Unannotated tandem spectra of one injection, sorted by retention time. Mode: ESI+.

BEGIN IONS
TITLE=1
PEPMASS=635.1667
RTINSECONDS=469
635.1675 100
506.1170 26
362.0629 4
377.0701 3
617.1624 3
278.0792 2
296.0933 1
618.1439 1
488.1100 1
END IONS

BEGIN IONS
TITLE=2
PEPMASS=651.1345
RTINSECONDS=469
651.1378 100
635.1639 52
506.1170 16
522.0906 11
633.1183 5
488.1100 3
617.1519 3
344.0367 3
576.0955 3
634.1053 3
167.9281 2
294.0630 2
327.7544 2
362.0683 2
377.0620 2
378.0341 2
548.1980 2
618.1299 2
END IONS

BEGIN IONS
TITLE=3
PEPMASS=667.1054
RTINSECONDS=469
667.1069 100
649.0882 31
538.0515 22
651.1271 22
393.9928 19
522.0778 13
592.0585 13
184.0793 10
288.0832 10
360.0121 10
362.0148 8
231.0548 5
317.0254 5
325.1289 5
328.0394 5
374.4548 5
435.0339 5
576.1123 5
END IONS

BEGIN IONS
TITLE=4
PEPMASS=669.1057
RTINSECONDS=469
669.1084 100
395.9926 14
540.0615 9
594.0674 9
320.9687 8
364.0230 6
651.1091 5
184.0813 4
288.0785 4
292.9698 4
437.0206 4
667.0996 4
288.9904 3
362.0094 3
231.0634 2
260.9959 2
266.9600 2
274.1257 2
END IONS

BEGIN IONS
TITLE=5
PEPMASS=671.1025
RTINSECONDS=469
671.1021 100
669.1011 20
397.9976 19
322.9633 11
542.0555 11
653.0829 11
439.0177 9
542.1602 9
366.0234 7
596.0798 7
669.3774 7
268.9453 4
288.9713 4
320.9662 4
345.9841 4
363.9989 4
365.0185 4
396.0066 4
END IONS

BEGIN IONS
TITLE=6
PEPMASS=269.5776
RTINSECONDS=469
73.8938 100
84.0458 100
113.1107 100
115.0787 100
130.0517 100
155.0822 100
195.9831 100
216.8191 100
222.8451 100
224.0951 100
230.8971 100
241.0103 100
266.7997 100
170.7942 86
172.0233 86
172.1579 86
173.0312 86
173.1384 86
END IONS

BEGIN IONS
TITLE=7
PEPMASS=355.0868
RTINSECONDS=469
130.0485 100
177.0436 100
235.0305 100
131.0569 67
145.0688 67
162.0330 67
163.0471 67
186.0795 67
202.0437 67
269.0079 67
310.2214 67
92.0186 33
113.0389 33
113.8742 33
132.0046 33
146.9776 33
155.0105 33
186.8375 33
END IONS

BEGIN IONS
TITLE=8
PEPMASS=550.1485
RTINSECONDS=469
177.0398 100
421.1013 40
231.0509 33
243.0480 23
475.1203 18
367.1594 14
550.1518 14
184.0796 11
235.0349 11
245.0679 11
275.0273 11
306.0891 11
72.0857 7
104.1139 7
136.0640 7
168.0139 7
170.0310 7
211.0778 7
END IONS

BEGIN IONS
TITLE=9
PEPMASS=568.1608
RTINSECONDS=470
421.1042 100
177.0380 84
475.1111 54
550.1485 44
231.0573 39
243.0546 28
306.0793 28
235.0262 21
245.0679 21
252.0828 21
184.0853 14
211.0288 14
422.0940 14
487.1052 14
532.1356 14
129.0471 7
130.0517 7
136.0673 7
END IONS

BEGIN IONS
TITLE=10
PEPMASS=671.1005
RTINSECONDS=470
355.0884 100
484.1320 49
613.1860 35
409.1015 23
538.1500 18
595.1786 11
231.0530 9
671.1066 5
466.1204 5
177.0380 4
235.0284 3
END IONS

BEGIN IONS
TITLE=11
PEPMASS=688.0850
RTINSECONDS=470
284.0617 100
671.0848 23
168.0777 18
266.0564 18
150.0587 14
248.0403 14
206.0284 9
394.0324 9
397.9953 9
596.0704 9
145.0603 5
204.1024 5
205.0894 5
208.8703 5
216.8170 5
247.2928 5
249.1394 5
253.9315 5
END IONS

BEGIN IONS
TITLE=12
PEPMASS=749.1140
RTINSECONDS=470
651.1387 100
END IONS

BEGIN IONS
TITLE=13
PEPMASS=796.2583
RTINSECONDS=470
184.0796 100
END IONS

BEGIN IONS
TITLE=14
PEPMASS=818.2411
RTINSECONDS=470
818.2355 100
184.0796 87
206.0587 42
635.1719 9
689.1827 9
800.2334 6
86.0964 4
104.1096 4
END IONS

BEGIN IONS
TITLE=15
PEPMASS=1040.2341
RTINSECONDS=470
613.1895 100
818.2436 41
206.0688 9
407.2020 9
484.1506 9
614.1713 9
618.6025 9
635.1577 9
636.1640 9
747.0596 9
818.4245 9
42.9089 4
218.8061 4
225.1799 4
232.0581 4
246.2927 4
258.0959 4
260.7920 4
END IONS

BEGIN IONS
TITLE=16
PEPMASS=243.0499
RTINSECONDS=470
82.0708 100
70.0668 67
128.0847 67
184.0834 67
60.0839 33
62.8995 33
74.0280 33
76.0231 33
84.0870 33
86.1016 33
93.0840 33
100.0769 33
100.9759 33
111.0545 33
140.0251 33
142.0412 33
145.1043 33
148.1727 33
END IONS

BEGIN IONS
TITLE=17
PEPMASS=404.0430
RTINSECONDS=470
112.0520 100
95.0248 5
97.0272 5
128.0751 5
184.0796 5
END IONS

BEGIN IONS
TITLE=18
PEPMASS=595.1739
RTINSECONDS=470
595.1821 100
184.0815 35
288.0789 26
466.1204 26
256.0972 21
112.0549 16
322.0602 16
391.0919 16
245.2769 10
410.3247 10
577.1593 10
130.0517 5
141.1432 5
142.8363 5
156.8602 5
167.0607 5
177.0342 5
181.0774 5
END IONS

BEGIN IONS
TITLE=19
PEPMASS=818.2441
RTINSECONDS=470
818.2355 100
206.0627 33
184.0796 18
635.1648 7
689.2123 4
595.1718 3
146.9946 2
800.2135 2
70.0668 2
86.1003 2
104.1096 2
120.0829 2
129.0695 2
323.1836 2
752.0037 2
758.3142 2
767.9150 2
785.4259 2
END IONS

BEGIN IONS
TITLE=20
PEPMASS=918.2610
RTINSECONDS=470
818.2476 100
820.2347 48
918.2633 48
70.0680 36
613.1617 36
649.3505 36
72.0797 24
86.0977 24
184.0758 24
238.1325 24
459.2673 24
554.9253 24
621.8505 24
635.1790 24
663.3525 24
663.8666 24
684.3654 24
719.9038 24
END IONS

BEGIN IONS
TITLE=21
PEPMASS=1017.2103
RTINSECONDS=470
613.1930 100
484.1320 13
614.1887 11
86.1055 5
88.0727 5
329.2245 5
595.1683 5
620.9501 5
765.0552 5
779.3604 5
840.9393 5
888.4222 5
918.0759 5
918.3400 5
918.4933 5
919.0386 5
988.2671 5
END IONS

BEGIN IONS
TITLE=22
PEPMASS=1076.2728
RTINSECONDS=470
613.1791 100
184.0758 7
301.0329 7
484.1290 7
614.1957 7
737.4301 7
796.2588 7
907.1522 7
990.5039 7
1062.1884 7
222.2622 4
243.1181 4
325.7480 4
325.8799 4
328.0551 4
333.6816 4
347.0991 4
349.4228 4
END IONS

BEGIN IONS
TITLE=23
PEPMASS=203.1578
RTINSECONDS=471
70.0678 100
71.0619 32
88.0897 13
116.0726 10
46.0673 9
158.1315 8
72.0832 5
END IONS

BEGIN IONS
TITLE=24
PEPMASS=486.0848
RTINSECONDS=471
357.0900 100
70.0667 81
136.0637 59
274.0674 59
428.0562 45
46.0644 30
71.0654 30
72.0832 30
88.0897 30
116.0787 30
139.0438 30
158.1404 30
177.0358 30
181.0770 30
211.0121 30
231.0440 30
233.0478 30
234.9978 30
END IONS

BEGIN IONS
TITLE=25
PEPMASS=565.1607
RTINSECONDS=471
490.1207 100
436.1101 99
136.0637 41
260.0884 41
361.0794 41
211.0325 27
231.0547 27
233.0693 27
235.0258 27
258.0774 27
345.9709 27
428.0562 27
104.0535 14
126.0456 14
177.0339 14
178.0826 14
184.0945 14
192.9138 14
END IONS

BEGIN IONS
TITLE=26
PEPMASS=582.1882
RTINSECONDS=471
582.1796 100
436.1043 75
184.0774 50
235.0301 50
355.0878 50
453.1280 50
484.1343 50
490.1269 50
565.1612 50
66.9023 25
89.8821 25
160.8737 25
165.8239 25
179.0347 25
211.0387 25
225.0529 25
233.0693 25
250.1070 25
END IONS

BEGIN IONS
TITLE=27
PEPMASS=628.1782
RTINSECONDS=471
499.1442 100
306.0862 67
471.7649 67
530.0035 67
553.3000 67
582.1863 67
177.0414 33
187.8470 33
192.0423 33
208.1110 33
211.0244 33
222.0649 33
243.0564 33
256.9521 33
265.2061 33
275.0478 33
277.7722 33
286.1138 33
END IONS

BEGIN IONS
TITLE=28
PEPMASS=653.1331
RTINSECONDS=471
524.0928 100
346.0414 40
441.1373 40
628.3533 40
635.1105 40
70.0655 20
71.0619 20
114.0976 20
181.0751 20
181.2151 20
184.0812 20
190.9143 20
221.8660 20
267.1298 20
276.2168 20
282.1223 20
284.2626 20
306.0812 20
END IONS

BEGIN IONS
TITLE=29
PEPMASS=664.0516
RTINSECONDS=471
428.0504 100
524.0735 60
136.0637 39
542.0848 39
664.0537 31
232.0920 23
187.1504 18
592.6636 15
593.0024 8
215.1519 6
444.1177 6
592.3386 6
97.0270 4
188.1515 4
250.1070 4
348.0967 4
375.0505 4
410.0592 4
END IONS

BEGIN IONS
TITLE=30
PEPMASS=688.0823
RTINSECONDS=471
284.0660 100
248.0355 33
664.0501 26
150.0567 25
168.0719 18
206.0260 18
266.0536 18
664.3834 18
428.0678 15
524.0864 15
592.6671 15
184.0774 11
542.0848 11
663.7242 11
64.9794 7
86.0975 7
120.0842 7
126.0614 7
END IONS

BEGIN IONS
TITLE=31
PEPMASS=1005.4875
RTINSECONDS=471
1005.4816 100
394.1042 10
213.1796 7
381.7071 7
383.6728 7
387.0828 7
440.2227 7
550.2662 7
613.2023 7
615.1911 7
687.9498 7
807.1245 7
964.5258 7
207.8293 3
211.8602 3
213.8306 3
216.8746 3
233.9713 3
END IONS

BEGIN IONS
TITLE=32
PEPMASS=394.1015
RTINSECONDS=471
182.0845 100
97.0561 42
394.1014 10
86.0375 6
309.0759 6
69.0107 3
96.0480 3
137.0688 3
154.1017 3
165.0592 3
298.0673 3
END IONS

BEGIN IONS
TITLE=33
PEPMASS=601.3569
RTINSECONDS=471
407.2466 100
601.3616 98
213.1345 27
310.1837 19
504.3036 16
195.1199 9
70.0655 7
182.0864 7
116.0741 3
126.0551 3
184.0755 3
292.1813 3
296.1222 3
389.2258 3
405.9572 3
487.7434 3
503.0799 3
583.1871 3
END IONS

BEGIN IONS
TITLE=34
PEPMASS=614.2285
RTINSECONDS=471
356.0895 100
485.1398 79
355.0878 73
539.1472 27
410.1048 23
596.1757 22
231.0526 16
484.1405 16
232.0534 14
409.1007 10
177.0377 7
235.0323 7
467.1183 5
211.0244 4
551.1500 4
130.0530 3
288.0759 3
236.0352 3
END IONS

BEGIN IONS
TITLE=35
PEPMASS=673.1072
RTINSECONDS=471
356.0948 100
614.1841 65
485.1367 61
355.0904 60
539.1504 37
596.1757 36
673.1093 35
231.0547 23
410.1048 22
484.1312 22
232.0577 13
409.1149 13
177.0433 8
298.0576 8
538.1393 8
178.0489 5
235.0215 5
236.0352 5
END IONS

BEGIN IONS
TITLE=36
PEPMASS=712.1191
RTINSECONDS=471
308.1007 100
179.0554 34
70.0667 17
395.6597 17
673.1093 17
678.0808 17
56.0324 9
66.0018 9
72.0414 9
122.8864 9
138.9029 9
162.0005 9
173.8879 9
187.0120 9
192.1299 9
218.7683 9
233.0736 9
245.0477 9
END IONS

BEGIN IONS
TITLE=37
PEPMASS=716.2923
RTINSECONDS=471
180.0912 100
308.1032 3
END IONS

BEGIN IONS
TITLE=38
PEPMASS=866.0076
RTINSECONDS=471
866.0106 100
180.0931 32
184.0907 16
70.0643 8
72.0832 8
86.1040 8
227.1154 8
244.1553 8
281.1294 8
361.2156 8
367.1642 8
385.1304 8
393.3457 8
408.2143 8
460.1855 8
500.2123 8
504.2816 8
524.2891 8
END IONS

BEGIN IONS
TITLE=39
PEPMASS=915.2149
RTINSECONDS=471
308.1032 100
712.1219 84
866.0065 7
866.5070 7
72.0808 5
104.1122 5
179.0611 5
583.0853 5
817.0847 5
915.2065 5
END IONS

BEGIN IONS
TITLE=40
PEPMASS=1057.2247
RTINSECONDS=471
1057.2272 100
308.1007 55
620.8300 55
712.1219 55
1054.0127 55
184.0812 37
581.4846 37
613.2023 37
631.3724 37
635.1424 37
636.1699 37
720.0383 37
755.4053 37
795.4247 37
860.2055 37
915.1215 37
915.2873 37
915.4828 37
END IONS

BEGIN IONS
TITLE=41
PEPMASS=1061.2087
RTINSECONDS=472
1061.2064 100
613.1780 11
1057.4602 11
139.9135 7
184.0812 7
337.2615 7
366.1873 7
635.1672 7
773.3990 7
993.1356 7
1018.1730 7
1057.2775 7
252.7388 4
254.8164 4
262.8199 4
537.0314 4
537.1714 4
538.0187 4
END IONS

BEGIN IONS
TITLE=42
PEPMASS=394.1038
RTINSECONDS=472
182.0864 100
97.0547 27
86.0362 8
309.0659 8
314.1217 5
END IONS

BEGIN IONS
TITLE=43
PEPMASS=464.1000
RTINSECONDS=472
252.0823 100
234.0680 4
182.0845 3
464.0949 3
END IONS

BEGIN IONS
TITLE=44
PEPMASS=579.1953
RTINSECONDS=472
304.0733 100
252.0823 94
450.1502 45
129.0676 30
231.0483 22
561.1923 22
136.0637 15
177.0414 15
201.0338 15
229.0468 15
242.0670 15
288.0783 15
432.1366 15
504.1584 15
554.3649 15
561.9550 15
579.1925 15
58.9141 7
END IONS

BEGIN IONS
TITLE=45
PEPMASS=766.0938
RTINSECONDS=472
626.0303 100
530.0003 94
644.0421 56
72.0796 38
86.1106 38
125.0692 38
232.0877 38
450.1473 38
490.9829 38
628.3321 38
198.1865 19
211.9973 19
226.1252 19
240.0987 19
243.1571 19
296.9571 19
301.1689 19
304.0855 19
END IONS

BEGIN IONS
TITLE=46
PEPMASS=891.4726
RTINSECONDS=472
854.6787 100
855.1924 100
72.0820 67
92.0966 67
127.0273 67
148.0612 67
213.9107 67
413.1842 67
555.2189 67
592.3044 67
669.1081 67
746.9122 67
765.9170 67
829.9215 67
830.1644 67
854.9458 67
857.2855 67
327.9476 33
END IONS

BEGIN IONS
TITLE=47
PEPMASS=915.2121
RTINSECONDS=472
308.1007 100
712.1294 57
END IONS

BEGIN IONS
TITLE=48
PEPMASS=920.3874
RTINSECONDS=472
920.3922 100
528.2158 39
393.1757 13
902.3821 13
298.1158 12
758.3244 12
357.1591 12
712.1182 8
915.6316 8
204.0980 6
915.4700 6
138.0578 5
308.1130 5
339.1430 5
366.1577 5
613.1953 5
731.3048 5
915.3085 5
END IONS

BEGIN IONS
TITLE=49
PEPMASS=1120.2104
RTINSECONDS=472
613.1849 100
920.3495 37
184.0793 30
528.2062 22
354.1747 15
484.1373 15
635.1707 15
641.0887 15
758.3321 15
915.4700 15
920.5840 15
1041.1898 15
1042.1514 15
1072.2915 15
589.7863 7
607.3315 7
609.4634 7
615.2050 7
END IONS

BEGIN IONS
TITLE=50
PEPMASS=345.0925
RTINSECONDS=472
122.0714 100
126.0440 36
98.9873 18
81.0540 9
84.1113 9
88.0409 9
136.0686 9
148.0646 9
173.1585 9
195.1651 9
224.0273 9
227.8190 9
237.9976 9
250.2782 9
251.9953 9
254.7872 9
294.0146 9
301.1152 9
END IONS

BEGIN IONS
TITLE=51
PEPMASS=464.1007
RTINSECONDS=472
252.0823 100
206.0764 4
464.0949 4
END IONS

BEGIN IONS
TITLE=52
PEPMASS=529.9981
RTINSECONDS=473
97.0284 100
252.0801 100
280.9055 80
296.9692 80
376.9390 80
184.0773 60
206.0663 60
250.1048 60
70.0690 40
136.0703 40
200.9361 40
278.9516 40
330.0736 40
370.0728 40
394.9472 40
415.9684 40
450.0817 40
76.0916 20
END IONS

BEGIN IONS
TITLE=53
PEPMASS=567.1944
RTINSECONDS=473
308.1031 100
179.0516 45
233.0693 22
131.0518 11
133.0657 11
260.1043 11
429.0570 11
438.1111 11
549.9695 11
567.2010 11
79.9771 6
82.9451 6
84.0430 6
86.0988 6
130.0578 6
134.8876 6
136.0686 6
146.0706 6
END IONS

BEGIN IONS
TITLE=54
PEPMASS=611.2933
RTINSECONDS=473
184.0793 100
240.1096 11
308.0933 11
355.0984 11
356.0895 11
129.0692 7
147.0795 7
177.0470 7
179.0610 7
235.0258 7
260.1065 7
305.0445 7
306.0910 7
336.0418 7
421.1005 7
448.1547 7
475.1225 7
492.1202 7
END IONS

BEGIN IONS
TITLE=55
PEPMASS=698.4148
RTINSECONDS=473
698.4099 100
504.3068 65
184.0793 35
101.0746 24
221.0963 24
310.1862 24
588.2958 24
597.4734 24
44.0514 12
64.9782 12
103.0481 12
119.9611 12
171.1596 12
177.0358 12
213.0996 12
226.1316 12
243.2930 12
249.8826 12
END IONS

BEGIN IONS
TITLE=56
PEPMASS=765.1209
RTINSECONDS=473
72.0820 100
70.0667 75
102.0575 75
184.0773 75
698.4173 75
735.4418 75
84.0830 50
86.0975 50
101.0746 50
155.0907 50
243.1462 50
258.1113 50
271.1600 50
343.1821 50
399.2347 50
453.2746 50
667.1029 50
718.6323 50
END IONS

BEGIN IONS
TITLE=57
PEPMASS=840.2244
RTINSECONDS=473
840.2328 100
406.7193 14
429.2288 14
181.0959 7
184.0907 7
185.0778 7
193.9438 7
208.0137 7
226.1252 7
230.1328 7
240.1336 7
242.8307 7
262.0344 7
318.3954 7
327.2075 7
473.7480 7
489.9713 7
521.7692 7
END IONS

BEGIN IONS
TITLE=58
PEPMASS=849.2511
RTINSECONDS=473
675.7078 100
652.0272 63
72.0820 61
708.7244 58
709.0762 33
755.4285 33
755.7607 33
676.0512 26
709.3943 26
731.7419 26
738.0739 26
804.1127 26
101.0704 20
200.1162 20
329.1908 20
620.3748 20
626.3538 20
652.3682 20
END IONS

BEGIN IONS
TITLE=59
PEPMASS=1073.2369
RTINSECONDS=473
1073.2396 100
566.2174 5
646.1873 4
944.2117 3
464.1463 2
664.2058 2
709.0687 2
912.4959 2
912.6954 2
932.1158 2
932.3304 2
932.5149 2
1013.0805 2
1055.2174 2
184.0793 1
330.0685 1
437.1732 1
548.2076 1
END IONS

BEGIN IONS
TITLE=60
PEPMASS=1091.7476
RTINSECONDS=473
1091.7441 100
1073.2258 8
1088.7743 2
1088.6630 1
184.0812 1
525.2485 1
538.2142 1
613.2057 1
669.8936 1
762.9445 1
785.0975 1
849.5056 1
1023.5477 1
1054.0309 1
1071.6012 1
1073.5114 1
1085.4797 1
1088.3755 1
END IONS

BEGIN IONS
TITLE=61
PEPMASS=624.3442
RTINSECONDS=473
183.1574 100
211.1549 36
70.0678 27
184.0810 18
221.0982 18
514.2776 18
619.3386 18
624.3466 18
72.0855 9
79.0834 9
105.0161 9
106.0483 9
122.0961 9
165.1494 9
212.1547 9
217.0939 9
247.0137 9
247.1286 9
END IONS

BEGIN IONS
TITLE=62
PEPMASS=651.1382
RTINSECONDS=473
651.1478 100
522.0867 10
378.0281 8
576.1049 6
633.1246 6
70.0689 4
315.1810 4
399.1699 4
543.2793 4
577.1646 4
183.1593 2
184.0810 2
190.1731 2
192.9956 2
213.0850 2
218.1097 2
226.1208 2
231.0567 2
END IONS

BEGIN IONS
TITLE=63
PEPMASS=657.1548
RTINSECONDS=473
657.1541 100
651.1406 36
528.1121 22
226.1166 14
70.0713 7
136.0816 7
142.1783 7
145.9431 7
170.0416 7
179.0477 7
186.0847 7
206.0662 7
222.8571 7
227.0495 7
250.8742 7
252.9330 7
274.1045 7
277.9664 7
END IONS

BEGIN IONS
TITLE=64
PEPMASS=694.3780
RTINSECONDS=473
387.1709 100
316.1298 60
88.0435 40
227.0855 40
288.1306 40
597.3012 40
60.0435 20
103.0138 20
111.0527 20
116.1588 20
129.1154 20
135.8555 20
159.0836 20
161.0484 20
164.9544 20
181.9535 20
187.0657 20
201.0814 20
END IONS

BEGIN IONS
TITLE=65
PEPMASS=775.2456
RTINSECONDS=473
775.2442 100
757.2213 69
484.1370 67
550.1602 33
274.1114 22
309.8395 22
613.1844 22
646.2047 22
677.1181 22
691.2153 22
739.2039 22
159.0783 11
177.0375 11
184.0791 11
186.8466 11
206.0601 11
227.0686 11
230.9200 11
END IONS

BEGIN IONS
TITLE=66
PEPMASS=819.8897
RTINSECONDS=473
819.8985 100
206.0622 17
775.2247 17
72.0867 11
184.0829 11
775.4047 11
110.9683 6
136.0784 6
206.8962 6
230.1091 6
236.9406 6
242.1237 6
245.0914 6
269.7014 6
320.7392 6
357.0791 6
387.1820 6
414.6535 6
END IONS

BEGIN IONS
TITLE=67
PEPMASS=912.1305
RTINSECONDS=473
184.0753 100
819.9025 100
70.0666 67
403.2008 67
504.3600 67
797.0738 67
797.7643 67
820.2366 67
232.2631 33
256.1437 33
262.1798 33
276.1441 33
280.1380 33
300.0161 33
341.7904 33
346.1850 33
347.6665 33
348.3193 33
END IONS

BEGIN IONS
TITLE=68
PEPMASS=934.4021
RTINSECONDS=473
934.4078 100
528.2090 18
772.3396 12
407.1867 10
138.0544 4
184.0791 4
204.0979 4
329.2772 4
479.7282 4
613.1949 4
187.9355 2
190.9317 2
272.2856 2
277.9383 2
288.1497 2
306.7230 2
325.1792 2
334.7573 2
END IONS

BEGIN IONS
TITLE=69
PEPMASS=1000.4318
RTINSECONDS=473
1000.4380 100
934.4293 43
126.9290 14
613.1636 14
912.3297 14
217.8835 7
275.9830 7
284.0871 7
294.7885 7
303.7521 7
308.8014 7
312.6859 7
317.6859 7
325.0956 7
330.0963 7
332.1883 7
354.1559 7
367.1558 7
END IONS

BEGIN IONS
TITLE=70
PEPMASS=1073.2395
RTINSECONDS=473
1073.2389 100
646.1832 4
566.2136 3
944.1850 3
664.1908 2
184.0810 1
330.0683 1
464.1339 1
1000.4425 1
1055.2258 1
177.0375 1
306.0957 1
375.8917 1
457.0220 1
517.1245 1
1000.2158 1
1042.5317 1
1053.6240 1
END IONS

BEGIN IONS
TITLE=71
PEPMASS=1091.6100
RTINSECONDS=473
1091.5994 100
1073.2251 77
646.1940 16
613.1914 8
944.1850 8
1053.8202 8
1054.0300 8
1054.2354 8
1055.2395 8
1088.5231 8
1089.6268 8
184.1459 4
197.0306 4
224.8947 4
229.1529 4
259.0897 4
283.2775 4
288.8562 4
END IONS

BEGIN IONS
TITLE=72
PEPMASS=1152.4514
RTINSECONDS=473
487.1876 100
1092.0312 89
649.2485 81
325.1259 63
1091.8920 62
811.3055 52
1091.7526 44
973.3661 31
1135.4266 22
1091.6040 12
1092.1705 12
163.0664 10
1092.3239 10
1152.4479 10
85.0289 5
367.1531 5
613.2088 5
1091.4601 5
END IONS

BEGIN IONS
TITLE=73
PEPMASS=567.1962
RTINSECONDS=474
308.1004 100
179.0515 58
136.0685 44
260.0995 29
133.0624 21
233.0691 21
130.0529 14
147.0794 14
177.0356 14
242.0777 14
410.0560 14
428.0559 14
438.1607 14
492.1385 14
508.0405 14
549.9888 14
550.1668 14
66.8838 7
END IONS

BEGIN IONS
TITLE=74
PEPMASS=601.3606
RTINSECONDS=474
407.2435 100
601.3610 89
213.1363 21
310.1884 18
504.3032 17
70.0666 11
195.1257 4
END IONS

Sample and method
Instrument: ABI Sciex 6600 TripleTOF
Study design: Untargeted metabolomics of MCF-7 breast cancer cells comparing control cells with YEATS4 knockdown cells. The study tests how this histone crotonylation reader affects fatty acid metabolism. Pooled QC samples were also run.
Run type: pooled QC
Sample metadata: treatment: quality control; material: Breast cancer cells; sample source: MCF-7 cell; chromatography: Reversed phase; ACQUITY UPLC BEH Amide (100 x 2.1mm,1.7um)
Title: Untargeted metabolomic profile in control and YEATS4 knockdown MCF-7 cells
Repository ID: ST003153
